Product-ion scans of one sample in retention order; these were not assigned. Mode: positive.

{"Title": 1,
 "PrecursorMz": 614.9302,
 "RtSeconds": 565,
 "data": {"157.129": 48,"158.130": 20,"366.235": 27,"389.250": 19,"522.752": 20,"594.396": 23,"594.910": 18,"611.385": 38,"611.893": 100,"612.406": 72}}

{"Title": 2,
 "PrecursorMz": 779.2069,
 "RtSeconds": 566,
 "data": {"117.096": 24,"175.138": 17,"186.129": 14,"233.177": 22,"389.251": 14,"438.289": 21,"447.295": 11,"467.314": 17,"496.328": 11,"505.339": 15,"525.851": 13,"554.876": 11,"563.373": 11,"779.203": 100}}

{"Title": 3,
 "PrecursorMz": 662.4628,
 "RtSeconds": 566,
 "data": {"87.051": 11,"117.096": 39,"157.125": 16,"402.268": 14,"424.270": 13,"438.292": 14,"447.293": 18,"496.329": 14,"519.338": 13,"547.862": 12,"554.380": 14,"606.404": 13,"651.425": 11,"662.453": 100}}

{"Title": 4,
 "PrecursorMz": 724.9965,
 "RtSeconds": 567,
 "data": {"87.051": 100,"117.097": 27,"145.093": 16,"175.139": 19,"203.132": 23,"204.137": 13,"409.270": 12,"417.246": 15,"554.378": 16,"721.489": 54,"721.738": 48,"721.991": 38,"722.238": 32,"722.491": 15}}

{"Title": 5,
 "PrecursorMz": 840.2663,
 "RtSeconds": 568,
 "data": {"117.097": 96,"175.138": 100,"409.267": 48,"438.289": 57,"467.311": 80,"496.332": 61,"525.356": 49,"525.856": 44,"554.373": 43,"554.877": 41,"621.422": 54,"679.457": 46,"737.499": 49,"795.540": 45}}

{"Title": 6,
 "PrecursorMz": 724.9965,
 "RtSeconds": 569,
 "data": {"87.051": 100,"117.098": 13,"175.135": 13,"203.132": 16,"233.179": 10,"261.171": 10,"417.248": 9,"704.470": 9,"704.971": 12,"721.494": 16,"721.740": 47,"721.995": 26,"722.240": 10,"722.482": 10}}

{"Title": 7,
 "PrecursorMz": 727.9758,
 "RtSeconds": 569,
 "data": {"81.040": 3,"87.051": 20,"88.055": 2,"115.084": 2,"117.099": 3,"175.136": 3,"203.133": 6,"417.247": 2,"475.297": 2,"704.453": 3,"704.971": 4,"705.475": 2,"724.500": 3,"727.978": 100}}

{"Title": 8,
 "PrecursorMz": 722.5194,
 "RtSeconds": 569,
 "data": {"59.057": 12,"81.039": 11,"87.051": 100,"117.098": 31,"145.091": 19,"157.127": 10,"175.139": 17,"203.132": 30,"233.180": 15,"417.248": 21,"554.367": 11,"704.473": 25,"704.976": 11,"720.993": 29}}

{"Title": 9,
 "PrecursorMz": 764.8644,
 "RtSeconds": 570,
 "data": {"175.138": 15,"409.270": 19,"438.290": 22,"447.295": 20,"467.311": 19,"467.811": 13,"496.333": 23,"505.336": 14,"525.354": 20,"554.376": 14,"563.378": 14,"679.459": 16,"737.503": 19,"764.862": 100}}

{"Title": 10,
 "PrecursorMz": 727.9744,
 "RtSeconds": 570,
 "data": {"87.051": 16,"117.099": 6,"145.090": 3,"200.127": 3,"203.132": 5,"417.254": 3,"475.292": 3,"533.335": 2,"570.370": 3,"704.470": 4,"704.985": 3,"724.499": 2,"724.824": 2,"727.976": 100}}

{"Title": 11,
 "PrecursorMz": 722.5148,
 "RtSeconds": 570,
 "data": {"87.051": 100,"115.084": 17,"117.097": 46,"175.140": 30,"200.128": 19,"203.130": 57,"233.183": 19,"388.251": 17,"417.252": 22,"438.289": 19,"591.383": 16,"679.456": 18,"704.475": 19,"720.995": 37}}

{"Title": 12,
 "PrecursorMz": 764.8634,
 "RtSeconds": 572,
 "data": {"117.097": 17,"389.254": 15,"409.269": 24,"438.291": 23,"438.793": 14,"447.296": 13,"467.310": 26,"467.811": 16,"496.333": 23,"525.356": 17,"554.373": 15,"679.459": 14,"737.502": 14,"764.863": 100}}

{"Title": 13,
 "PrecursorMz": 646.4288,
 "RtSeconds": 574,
 "data": {"115.080": 6,"117.097": 6,"157.126": 5,"177.121": 5,"351.233": 6,"395.255": 4,"409.271": 5,"467.807": 4,"484.735": 4,"496.337": 5,"623.429": 10,"623.921": 7,"644.427": 7,"646.430": 100}}

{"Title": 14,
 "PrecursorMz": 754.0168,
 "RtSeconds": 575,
 "data": {"87.051": 100,"108.093": 20,"117.097": 39,"175.139": 36,"203.132": 20,"233.180": 20,"389.257": 21,"438.293": 19,"447.296": 23,"467.310": 17,"505.333": 22,"563.382": 21,"621.418": 20,"737.503": 20}}

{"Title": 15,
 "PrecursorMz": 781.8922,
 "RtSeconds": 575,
 "data": {"117.097": 47,"175.138": 26,"447.298": 18,"467.308": 19,"496.333": 20,"525.354": 21,"563.383": 19,"679.463": 22,"737.501": 19,"764.524": 22,"778.870": 89,"779.202": 100,"779.536": 100,"779.874": 53}}

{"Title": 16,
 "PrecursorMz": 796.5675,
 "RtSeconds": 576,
 "data": {"117.098": 100,"157.128": 45,"175.139": 64,"380.248": 38,"409.272": 45,"438.295": 39,"447.298": 46,"489.324": 43,"518.351": 47,"547.367": 38,"621.419": 37,"679.464": 37,"781.526": 37,"793.492": 63}}

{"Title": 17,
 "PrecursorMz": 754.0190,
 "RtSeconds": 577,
 "data": {"87.051": 100,"117.097": 48,"145.091": 17,"175.138": 42,"203.133": 26,"233.180": 33,"389.252": 18,"438.291": 26,"438.797": 17,"447.297": 22,"554.376": 17,"563.379": 20,"621.422": 18,"679.461": 23}}

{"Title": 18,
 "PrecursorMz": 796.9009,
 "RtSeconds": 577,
 "data": {"87.052": 32,"99.086": 34,"117.098": 100,"175.139": 55,"233.181": 45,"431.287": 41,"460.304": 54,"467.311": 38,"489.326": 61,"496.336": 38,"518.341": 34,"525.352": 34,"665.445": 37,"793.495": 62}}

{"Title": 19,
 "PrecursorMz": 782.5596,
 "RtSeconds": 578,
 "data": {"117.096": 40,"175.138": 36,"409.271": 26,"438.290": 34,"467.308": 28,"496.332": 32,"505.335": 26,"621.417": 26,"679.466": 24,"737.503": 29,"778.870": 58,"779.206": 100,"779.538": 65,"779.874": 50}}

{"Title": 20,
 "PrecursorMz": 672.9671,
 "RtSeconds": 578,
 "data": {"115.080": 37,"117.096": 59,"157.127": 82,"175.138": 35,"496.330": 24,"505.332": 24,"525.357": 36,"547.865": 23,"554.377": 33,"583.393": 28,"652.439": 39,"669.436": 92,"669.933": 100,"670.438": 65}}

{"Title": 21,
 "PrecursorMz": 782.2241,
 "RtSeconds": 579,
 "data": {"117.097": 26,"175.136": 25,"409.270": 35,"438.291": 30,"447.294": 33,"467.311": 38,"496.333": 31,"679.462": 25,"737.500": 27,"764.195": 31,"778.870": 62,"779.205": 100,"779.540": 64,"779.877": 44}}

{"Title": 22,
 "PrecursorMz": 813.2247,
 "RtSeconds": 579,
 "data": {"99.087": 13,"115.082": 8,"117.098": 13,"157.129": 8,"175.136": 9,"186.128": 7,"233.180": 13,"482.316": 10,"496.328": 8,"511.335": 8,"540.359": 8,"679.457": 9,"737.499": 7,"813.228": 100}}

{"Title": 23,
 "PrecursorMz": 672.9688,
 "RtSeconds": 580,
 "data": {"115.080": 25,"117.096": 35,"157.128": 60,"175.139": 37,"233.180": 29,"409.266": 29,"467.316": 21,"525.354": 39,"554.377": 35,"652.443": 24,"652.946": 24,"669.433": 56,"669.933": 100,"670.440": 45}}

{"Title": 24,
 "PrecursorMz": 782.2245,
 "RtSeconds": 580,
 "data": {"117.097": 62,"175.138": 36,"438.292": 40,"447.298": 34,"467.312": 35,"496.330": 38,"525.354": 35,"563.375": 36,"621.423": 38,"737.504": 40,"778.872": 100,"779.205": 81,"779.535": 81,"779.874": 36}}

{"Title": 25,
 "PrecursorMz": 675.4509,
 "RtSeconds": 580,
 "data": {"99.087": 5,"115.082": 7,"117.099": 5,"157.128": 13,"409.773": 5,"429.289": 6,"467.311": 5,"496.829": 5,"525.356": 8,"526.361": 5,"652.447": 10,"673.456": 28,"673.710": 25,"675.449": 100}}

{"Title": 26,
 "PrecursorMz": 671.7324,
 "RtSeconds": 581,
 "data": {"115.082": 22,"117.097": 25,"157.109": 18,"157.127": 32,"175.136": 18,"371.237": 19,"380.246": 18,"409.267": 17,"438.292": 28,"496.332": 21,"554.376": 23,"652.442": 35,"669.433": 100,"669.936": 79}}

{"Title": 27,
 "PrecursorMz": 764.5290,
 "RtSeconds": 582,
 "data": {"175.139": 10,"380.250": 11,"389.251": 10,"409.269": 14,"438.292": 15,"447.295": 13,"467.312": 15,"496.333": 12,"505.337": 11,"525.354": 10,"554.375": 10,"621.420": 13,"737.505": 12,"764.528": 100}}

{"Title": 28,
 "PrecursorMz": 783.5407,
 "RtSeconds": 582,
 "data": {"87.051": 23,"117.098": 16,"380.245": 16,"389.251": 14,"409.272": 18,"438.289": 20,"447.294": 16,"467.313": 23,"505.339": 17,"525.352": 14,"563.380": 14,"621.423": 17,"764.536": 13,"783.542": 100}}

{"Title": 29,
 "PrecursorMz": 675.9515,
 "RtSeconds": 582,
 "data": {"87.051": 6,"99.088": 11,"117.094": 7,"157.127": 16,"389.253": 6,"447.292": 8,"467.309": 9,"652.459": 7,"652.950": 9,"673.462": 18,"673.711": 36,"673.956": 75,"674.209": 100,"675.955": 83}}

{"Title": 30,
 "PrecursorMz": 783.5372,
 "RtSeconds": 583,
 "data": {"87.051": 52,"117.096": 22,"175.139": 17,"186.129": 12,"203.132": 13,"409.269": 15,"438.290": 19,"447.295": 16,"467.311": 18,"467.816": 13,"496.334": 21,"505.335": 17,"737.503": 15,"783.543": 100}}

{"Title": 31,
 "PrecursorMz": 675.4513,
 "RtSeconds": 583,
 "data": {"87.051": 7,"117.098": 9,"157.129": 14,"175.139": 8,"215.169": 7,"409.273": 10,"438.290": 9,"496.328": 9,"554.876": 7,"652.447": 7,"663.200": 6,"673.465": 14,"673.710": 30,"675.451": 100}}

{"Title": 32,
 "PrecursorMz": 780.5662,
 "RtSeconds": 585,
 "data": {"87.051": 100,"117.097": 64,"175.138": 54,"233.179": 45,"409.272": 52,"438.290": 65,"447.296": 58,"467.310": 75,"496.333": 75,"525.355": 50,"554.371": 60,"563.379": 47,"737.505": 48,"778.872": 53}}

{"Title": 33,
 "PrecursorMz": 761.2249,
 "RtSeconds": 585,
 "data": {"117.097": 100,"175.138": 72,"389.252": 78,"409.269": 70,"438.293": 85,"447.296": 91,"467.313": 94,"467.809": 70,"496.332": 97,"525.349": 82,"554.372": 84,"563.376": 80,"621.416": 79,"679.459": 93}}

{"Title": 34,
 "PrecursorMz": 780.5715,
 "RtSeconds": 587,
 "data": {"87.051": 100,"117.096": 77,"175.138": 65,"380.253": 54,"389.253": 49,"438.289": 67,"447.293": 57,"467.311": 57,"496.332": 60,"525.353": 48,"525.858": 51,"563.375": 52,"679.463": 61,"737.506": 46}}

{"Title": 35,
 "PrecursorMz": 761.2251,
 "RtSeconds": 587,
 "data": {"117.096": 73,"175.138": 61,"380.249": 61,"409.274": 75,"438.290": 95,"447.296": 68,"467.313": 100,"467.811": 59,"496.331": 89,"505.335": 59,"525.353": 67,"554.373": 51,"679.463": 63,"737.503": 58}}

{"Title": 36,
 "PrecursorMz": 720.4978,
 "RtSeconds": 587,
 "data": {"99.087": 41,"117.097": 54,"133.093": 18,"157.128": 25,"175.139": 30,"380.249": 23,"409.269": 22,"447.295": 32,"490.821": 18,"525.348": 19,"554.376": 21,"621.423": 26,"718.481": 24,"720.499": 100}}

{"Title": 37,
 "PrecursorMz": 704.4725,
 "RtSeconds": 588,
 "data": {"99.088": 5,"115.082": 8,"117.098": 10,"157.128": 17,"175.138": 6,"184.078": 7,"226.954": 6,"353.232": 6,"429.285": 6,"438.293": 5,"447.295": 5,"467.819": 4,"496.334": 5,"704.474": 100}}

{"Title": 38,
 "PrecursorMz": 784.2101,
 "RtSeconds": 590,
 "data": {"87.051": 23,"117.097": 15,"175.139": 15,"409.269": 22,"438.291": 26,"447.297": 15,"467.311": 21,"467.814": 14,"496.334": 22,"525.356": 20,"554.371": 17,"679.459": 14,"737.500": 14,"784.213": 100}}

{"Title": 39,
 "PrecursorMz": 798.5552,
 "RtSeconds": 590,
 "data": {"99.087": 11,"117.097": 15,"157.128": 9,"409.276": 8,"431.282": 9,"438.292": 8,"447.294": 9,"460.303": 13,"489.324": 13,"496.331": 9,"518.348": 9,"621.415": 8,"795.548": 11,"798.553": 100}}

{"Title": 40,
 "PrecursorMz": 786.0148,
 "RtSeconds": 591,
 "data": {"87.051": 4,"409.270": 4,"438.290": 7,"438.795": 5,"467.314": 7,"467.811": 6,"496.332": 5,"496.837": 5,"525.356": 6,"783.190": 6,"783.543": 74,"783.878": 100,"784.212": 83,"786.017": 18}}

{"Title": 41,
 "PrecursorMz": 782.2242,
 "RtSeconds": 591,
 "data": {"117.097": 91,"157.130": 65,"175.138": 85,"389.254": 69,"409.269": 93,"438.290": 89,"438.793": 64,"447.295": 83,"467.310": 100,"496.334": 98,"525.354": 77,"621.417": 81,"679.464": 71,"737.503": 67}}

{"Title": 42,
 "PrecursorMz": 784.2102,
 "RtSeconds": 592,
 "data": {"117.097": 14,"175.138": 13,"409.270": 19,"438.292": 22,"447.295": 18,"467.312": 26,"496.334": 20,"505.335": 15,"525.355": 20,"554.376": 16,"621.420": 13,"679.458": 13,"737.506": 16,"784.212": 100}}

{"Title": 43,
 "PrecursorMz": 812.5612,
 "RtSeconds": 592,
 "data": {"81.039": 12,"87.051": 100,"99.087": 17,"117.097": 30,"157.128": 11,"175.139": 17,"200.128": 11,"203.131": 21,"233.179": 13,"438.293": 10,"447.293": 12,"467.313": 12,"489.331": 10,"583.898": 10}}

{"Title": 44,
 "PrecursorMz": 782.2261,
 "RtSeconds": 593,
 "data": {"87.051": 60,"117.097": 100,"175.138": 62,"380.248": 62,"389.253": 67,"409.271": 71,"438.291": 93,"447.296": 77,"467.310": 70,"496.334": 73,"505.338": 61,"525.353": 64,"679.462": 67,"737.507": 86}}

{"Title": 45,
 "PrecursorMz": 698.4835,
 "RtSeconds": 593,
 "data": {"87.052": 82,"99.088": 71,"115.080": 46,"117.097": 100,"157.127": 49,"175.136": 42,"226.955": 53,"233.178": 62,"389.251": 40,"525.350": 39,"695.229": 46,"695.472": 54,"695.727": 44,"696.466": 68}}

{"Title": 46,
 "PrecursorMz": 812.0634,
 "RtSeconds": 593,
 "data": {"87.051": 100,"115.082": 25,"117.098": 51,"157.127": 21,"175.138": 35,"200.128": 13,"203.132": 34,"233.179": 17,"261.169": 16,"424.275": 13,"447.294": 12,"467.314": 13,"511.341": 17,"679.462": 13}}

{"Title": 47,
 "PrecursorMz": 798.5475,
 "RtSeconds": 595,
 "data": {"87.051": 8,"117.097": 9,"157.125": 8,"175.138": 13,"409.267": 8,"431.283": 12,"438.289": 8,"467.311": 9,"489.323": 8,"496.333": 9,"679.459": 8,"781.527": 9,"795.545": 8,"798.553": 100}}

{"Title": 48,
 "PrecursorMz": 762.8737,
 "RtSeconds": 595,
 "data": {"117.097": 86,"175.137": 100,"233.178": 53,"380.253": 72,"438.289": 90,"447.294": 72,"467.311": 86,"496.334": 87,"505.335": 69,"525.351": 97,"563.374": 58,"621.420": 70,"679.460": 74,"737.503": 98}}

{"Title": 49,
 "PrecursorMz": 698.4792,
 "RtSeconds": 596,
 "data": {"87.052": 83,"115.081": 61,"117.097": 100,"157.128": 61,"175.137": 48,"226.958": 45,"409.776": 38,"496.330": 41,"505.332": 49,"525.358": 40,"535.355": 44,"540.353": 44,"695.723": 43,"696.221": 36}}

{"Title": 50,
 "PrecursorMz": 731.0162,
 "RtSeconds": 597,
 "data": {"87.052": 35,"99.087": 25,"115.080": 38,"117.097": 55,"157.129": 79,"175.139": 35,"226.960": 22,"233.180": 24,"710.480": 52,"710.730": 46,"710.988": 23,"727.479": 100,"727.979": 95,"728.484": 77}}

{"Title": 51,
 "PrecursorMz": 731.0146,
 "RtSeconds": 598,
 "data": {"87.051": 27,"99.089": 25,"115.081": 28,"117.096": 47,"157.128": 76,"175.136": 27,"226.954": 30,"710.484": 40,"710.735": 21,"710.978": 25,"727.466": 62,"727.978": 100,"728.474": 77,"728.993": 23}}

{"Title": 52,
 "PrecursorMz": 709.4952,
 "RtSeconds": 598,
 "data": {"117.098": 100,"175.139": 46,"233.176": 41,"409.777": 39,"417.266": 45,"438.294": 38,"447.296": 42,"467.323": 74,"496.331": 53,"518.339": 42,"525.354": 57,"563.372": 49,"621.415": 36,"641.437": 48}}

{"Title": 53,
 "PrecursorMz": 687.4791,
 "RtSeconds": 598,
 "data": {"99.087": 62,"117.096": 70,"133.091": 55,"175.138": 46,"410.257": 58,"505.331": 51,"525.363": 46,"554.389": 44,"679.469": 62,"684.462": 86,"684.718": 77,"684.957": 77,"685.213": 100,"685.457": 72}}

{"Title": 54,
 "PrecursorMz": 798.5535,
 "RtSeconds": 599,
 "data": {"117.097": 15,"175.139": 10,"233.179": 7,"380.246": 10,"409.274": 7,"438.292": 9,"447.297": 9,"460.304": 9,"496.333": 10,"505.338": 7,"547.365": 8,"554.373": 8,"795.543": 8,"798.551": 100}}

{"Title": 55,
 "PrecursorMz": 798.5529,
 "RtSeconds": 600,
 "data": {"117.097": 11,"175.139": 11,"409.272": 9,"431.283": 8,"438.293": 7,"447.299": 9,"460.303": 9,"467.310": 8,"489.325": 9,"496.330": 7,"525.355": 10,"723.488": 7,"795.545": 9,"798.553": 100}}

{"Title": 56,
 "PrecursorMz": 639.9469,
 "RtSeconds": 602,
 "data": {"117.097": 19,"402.266": 21,"467.309": 27,"475.310": 20,"496.338": 18,"504.328": 18,"533.350": 15,"591.389": 18,"617.416": 15,"620.412": 22,"636.938": 65,"637.187": 100,"637.440": 57,"637.683": 38}}

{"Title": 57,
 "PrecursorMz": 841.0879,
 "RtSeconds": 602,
 "data": {"87.051": 100,"99.087": 28,"117.098": 61,"157.126": 29,"175.138": 42,"203.134": 31,"447.298": 27,"467.313": 40,"496.334": 32,"554.373": 28,"679.473": 40,"783.544": 56,"783.878": 92,"784.211": 52}}

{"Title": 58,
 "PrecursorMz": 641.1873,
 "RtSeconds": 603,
 "data": {"351.233": 8,"390.853": 11,"446.290": 11,"460.819": 9,"467.318": 11,"475.315": 8,"496.836": 9,"583.399": 9,"637.688": 14,"638.444": 8,"638.765": 12,"639.110": 9,"639.434": 12,"641.185": 100}}

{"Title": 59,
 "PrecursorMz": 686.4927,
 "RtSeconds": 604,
 "data": {"117.095": 88,"373.240": 100,"402.259": 85,"409.271": 93,"424.270": 64,"446.286": 79,"453.803": 69,"496.327": 66,"525.353": 69,"540.355": 94,"555.384": 66,"683.447": 74,"684.457": 90,"684.969": 84}}

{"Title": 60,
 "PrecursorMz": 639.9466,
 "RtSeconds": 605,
 "data": {"87.051": 34,"117.097": 21,"175.139": 18,"390.849": 37,"438.286": 21,"447.297": 19,"460.811": 34,"467.314": 19,"496.337": 26,"583.399": 19,"636.943": 79,"637.188": 100,"637.434": 66,"637.685": 56}}

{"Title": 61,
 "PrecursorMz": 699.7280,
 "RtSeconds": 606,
 "data": {"87.051": 14,"99.088": 11,"117.097": 23,"157.129": 14,"226.954": 17,"389.250": 14,"402.257": 11,"409.272": 13,"438.287": 13,"467.313": 12,"489.322": 12,"591.382": 12,"697.440": 12,"699.727": 100}}

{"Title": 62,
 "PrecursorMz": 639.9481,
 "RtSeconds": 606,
 "data": {"87.050": 45,"117.099": 29,"390.862": 38,"409.773": 34,"417.262": 29,"438.295": 29,"496.338": 33,"504.326": 32,"554.377": 41,"621.411": 34,"636.938": 97,"637.191": 82,"637.441": 100,"637.678": 51}}

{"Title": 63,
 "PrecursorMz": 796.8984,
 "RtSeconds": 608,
 "data": {"117.097": 100,"175.138": 73,"186.129": 71,"389.253": 52,"402.264": 53,"409.270": 47,"438.294": 54,"489.321": 61,"496.334": 58,"505.334": 55,"665.453": 50,"737.498": 47,"781.525": 47,"793.495": 52}}

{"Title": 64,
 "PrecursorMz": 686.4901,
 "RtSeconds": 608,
 "data": {"117.098": 67,"175.139": 78,"409.267": 96,"460.298": 59,"496.333": 100,"525.348": 79,"547.356": 59,"554.372": 61,"563.385": 69,"583.391": 59,"621.416": 62,"679.458": 62,"684.462": 64,"684.965": 79}}

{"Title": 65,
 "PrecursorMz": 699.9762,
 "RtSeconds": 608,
 "data": {"87.051": 19,"117.096": 24,"157.129": 18,"226.957": 32,"233.181": 18,"438.294": 22,"467.312": 19,"467.817": 18,"496.332": 28,"505.333": 20,"583.394": 19,"679.450": 19,"698.454": 71,"699.974": 100}}

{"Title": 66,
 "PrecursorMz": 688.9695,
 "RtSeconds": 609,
 "data": {"99.088": 12,"175.140": 12,"409.267": 14,"438.294": 12,"453.293": 16,"460.305": 11,"467.310": 14,"496.336": 13,"505.336": 13,"525.349": 20,"554.371": 16,"653.412": 12,"686.448": 13,"688.967": 100}}

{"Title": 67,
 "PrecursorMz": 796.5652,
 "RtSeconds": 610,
 "data": {"87.051": 46,"117.097": 100,"157.129": 62,"175.138": 79,"186.130": 61,"409.270": 44,"431.278": 56,"505.337": 38,"525.354": 40,"547.372": 41,"563.374": 41,"679.461": 40,"781.530": 45,"793.498": 61}}

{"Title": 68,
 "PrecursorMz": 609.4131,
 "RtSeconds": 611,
 "data": {"87.051": 18,"313.205": 8,"362.827": 15,"430.819": 9,"606.387": 7,"609.415": 100}}

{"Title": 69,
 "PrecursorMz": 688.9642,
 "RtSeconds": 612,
 "data": {"117.097": 15,"133.089": 13,"157.129": 13,"175.137": 22,"380.249": 11,"438.291": 12,"460.305": 16,"467.312": 15,"475.313": 12,"496.332": 14,"641.436": 11,"686.458": 14,"687.464": 11,"688.963": 100}}

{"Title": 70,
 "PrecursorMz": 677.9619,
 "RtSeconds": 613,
 "data": {"175.137": 12,"409.268": 14,"417.263": 13,"438.291": 17,"490.318": 12,"496.336": 15,"505.334": 12,"525.354": 13,"533.348": 13,"612.419": 13,"621.423": 14,"675.451": 20,"675.950": 16,"677.957": 100}}

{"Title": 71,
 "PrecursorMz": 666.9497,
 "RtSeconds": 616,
 "data": {"87.050": 15,"117.097": 14,"158.968": 13,"380.249": 11,"409.271": 12,"438.291": 25,"438.796": 11,"447.290": 13,"453.795": 12,"496.325": 12,"563.371": 12,"663.450": 26,"663.948": 13,"666.950": 100}}

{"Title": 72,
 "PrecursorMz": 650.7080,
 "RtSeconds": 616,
 "data": {"157.128": 40,"226.960": 40,"389.254": 36,"409.263": 38,"438.293": 68,"467.309": 59,"496.337": 49,"525.349": 60,"554.367": 45,"554.870": 61,"612.416": 51,"621.416": 34,"647.434": 100,"648.433": 66}}

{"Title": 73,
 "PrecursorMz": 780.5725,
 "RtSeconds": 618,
 "data": {"117.098": 76,"175.138": 68,"186.129": 58,"233.180": 55,"409.269": 79,"438.290": 97,"447.296": 65,"467.313": 90,"496.333": 100,"525.353": 82,"554.376": 66,"563.378": 63,"679.463": 55,"737.505": 62}}

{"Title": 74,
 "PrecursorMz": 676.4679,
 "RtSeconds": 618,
 "data": {"117.097": 88,"233.180": 69,"409.279": 71,"438.288": 77,"467.312": 55,"496.832": 69,"505.336": 54,"519.331": 60,"525.356": 79,"583.385": 55,"673.465": 100,"673.962": 84,"674.212": 60,"676.459": 55}}

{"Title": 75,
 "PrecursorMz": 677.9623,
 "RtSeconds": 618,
 "data": {"117.096": 13,"313.198": 9,"403.256": 9,"409.273": 15,"438.297": 12,"467.312": 15,"519.341": 10,"525.356": 11,"548.362": 12,"554.377": 13,"612.419": 10,"675.449": 15,"675.956": 10,"677.957": 100}}

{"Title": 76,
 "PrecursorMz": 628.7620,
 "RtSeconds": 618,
 "data": {"99.086": 5,"117.096": 6,"157.110": 6,"158.967": 5,"175.140": 6,"218.919": 6,"226.956": 9,"371.237": 5,"429.288": 6,"438.294": 8,"496.331": 7,"583.399": 7,"625.404": 6,"628.762": 100}}

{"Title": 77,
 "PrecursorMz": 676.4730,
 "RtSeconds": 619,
 "data": {"117.098": 85,"389.253": 37,"409.272": 52,"438.297": 56,"461.290": 39,"467.315": 52,"496.330": 47,"525.347": 50,"554.374": 38,"667.431": 41,"673.465": 78,"673.713": 100,"673.964": 90,"674.205": 51}}

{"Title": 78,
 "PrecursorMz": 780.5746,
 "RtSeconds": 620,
 "data": {"117.097": 83,"175.139": 57,"380.251": 67,"409.273": 85,"438.290": 87,"447.297": 87,"467.313": 100,"496.333": 86,"505.335": 57,"525.354": 68,"554.375": 56,"621.424": 56,"679.465": 54,"737.503": 64}}

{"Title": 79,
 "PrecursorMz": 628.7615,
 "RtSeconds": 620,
 "data": {"117.098": 5,"157.108": 5,"158.969": 6,"175.138": 5,"186.131": 5,"218.922": 4,"226.951": 5,"313.203": 6,"351.230": 5,"389.253": 7,"429.287": 5,"447.296": 4,"496.327": 4,"628.763": 100}}

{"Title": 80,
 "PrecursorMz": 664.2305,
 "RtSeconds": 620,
 "data": {"157.129": 13,"226.955": 29,"373.240": 15,"402.267": 13,"467.316": 24,"497.323": 13,"525.350": 15,"547.369": 13,"554.365": 15,"583.393": 17,"584.387": 15,"661.447": 14,"662.451": 69,"662.708": 100}}

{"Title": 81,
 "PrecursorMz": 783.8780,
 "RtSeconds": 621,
 "data": {"117.097": 12,"380.251": 10,"409.270": 14,"438.291": 15,"447.294": 13,"467.311": 17,"496.334": 18,"505.335": 9,"525.354": 13,"525.855": 10,"554.373": 11,"679.463": 11,"737.501": 12,"783.876": 100}}

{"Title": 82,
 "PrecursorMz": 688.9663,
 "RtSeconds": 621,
 "data": {"87.052": 21,"117.098": 24,"186.128": 19,"380.255": 14,"438.293": 16,"447.297": 13,"467.306": 22,"496.333": 23,"525.357": 20,"554.378": 16,"583.390": 22,"612.412": 16,"686.462": 16,"688.967": 100}}

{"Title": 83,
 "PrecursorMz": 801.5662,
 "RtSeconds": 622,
 "data": {"117.096": 44,"175.140": 45,"438.290": 33,"467.309": 40,"496.337": 42,"525.356": 33,"621.422": 33,"783.539": 34,"783.873": 35,"795.546": 38,"798.218": 49,"798.551": 100,"798.888": 62,"799.220": 51}}

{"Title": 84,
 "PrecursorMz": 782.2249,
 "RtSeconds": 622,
 "data": {"117.097": 92,"175.139": 75,"186.130": 65,"389.253": 83,"409.268": 86,"438.289": 93,"447.294": 78,"467.310": 100,"496.334": 79,"505.336": 70,"525.353": 71,"621.421": 68,"679.464": 84,"737.502": 76}}

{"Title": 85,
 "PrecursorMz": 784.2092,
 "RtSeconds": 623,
 "data": {"117.097": 13,"175.139": 14,"389.255": 11,"438.292": 18,"447.293": 16,"467.312": 21,"496.333": 17,"505.334": 12,"525.355": 15,"554.374": 14,"621.419": 11,"679.460": 13,"737.502": 11,"784.211": 100}}

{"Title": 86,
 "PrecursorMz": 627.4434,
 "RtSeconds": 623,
 "data": {"157.129": 34,"158.964": 24,"175.139": 25,"216.924": 58,"226.955": 100,"233.178": 24,"313.196": 26,"389.256": 41,"409.268": 24,"467.316": 29,"497.330": 22,"554.383": 23,"583.404": 23,"625.297": 32}}

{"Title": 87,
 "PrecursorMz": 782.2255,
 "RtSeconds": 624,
 "data": {"117.097": 76,"175.139": 59,"233.179": 50,"389.253": 64,"409.268": 64,"438.290": 84,"438.794": 59,"447.295": 82,"467.310": 100,"496.333": 72,"505.334": 64,"525.352": 54,"554.377": 61,"679.463": 54}}

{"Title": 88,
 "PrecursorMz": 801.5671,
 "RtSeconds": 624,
 "data": {"117.097": 51,"175.136": 48,"186.129": 51,"438.291": 55,"447.295": 55,"467.308": 72,"496.332": 58,"525.350": 51,"554.373": 60,"583.397": 57,"679.459": 49,"795.547": 50,"798.218": 49,"798.549": 100}}

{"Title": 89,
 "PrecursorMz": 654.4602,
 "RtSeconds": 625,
 "data": {"117.097": 8,"226.952": 9,"389.257": 7,"496.331": 7,"497.331": 6,"651.375": 6,"651.448": 51,"651.695": 100,"651.879": 7,"651.949": 75,"652.196": 70,"652.443": 29,"652.697": 22,"652.947": 8}}

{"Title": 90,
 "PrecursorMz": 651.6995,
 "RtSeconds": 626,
 "data": {"380.249": 16,"409.266": 17,"438.293": 13,"447.296": 14,"467.317": 13,"505.343": 18,"525.352": 24,"554.374": 20,"554.874": 14,"648.110": 16,"648.445": 30,"648.781": 19,"649.442": 20,"651.699": 100}}

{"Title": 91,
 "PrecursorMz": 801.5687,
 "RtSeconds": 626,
 "data": {"117.097": 63,"175.140": 79,"186.130": 69,"438.288": 95,"447.297": 50,"467.312": 100,"496.331": 65,"496.834": 55,"525.354": 81,"554.372": 71,"621.420": 50,"737.504": 76,"795.543": 53,"798.550": 69}}

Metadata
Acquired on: impact
Study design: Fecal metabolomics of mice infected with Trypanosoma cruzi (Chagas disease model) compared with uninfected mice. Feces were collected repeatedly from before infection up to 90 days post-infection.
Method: LC-MS C18 positive ESI, maXis Impact
Run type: blank
Tags: Chagas, fecal, Trypanosoma cruzi
Accession: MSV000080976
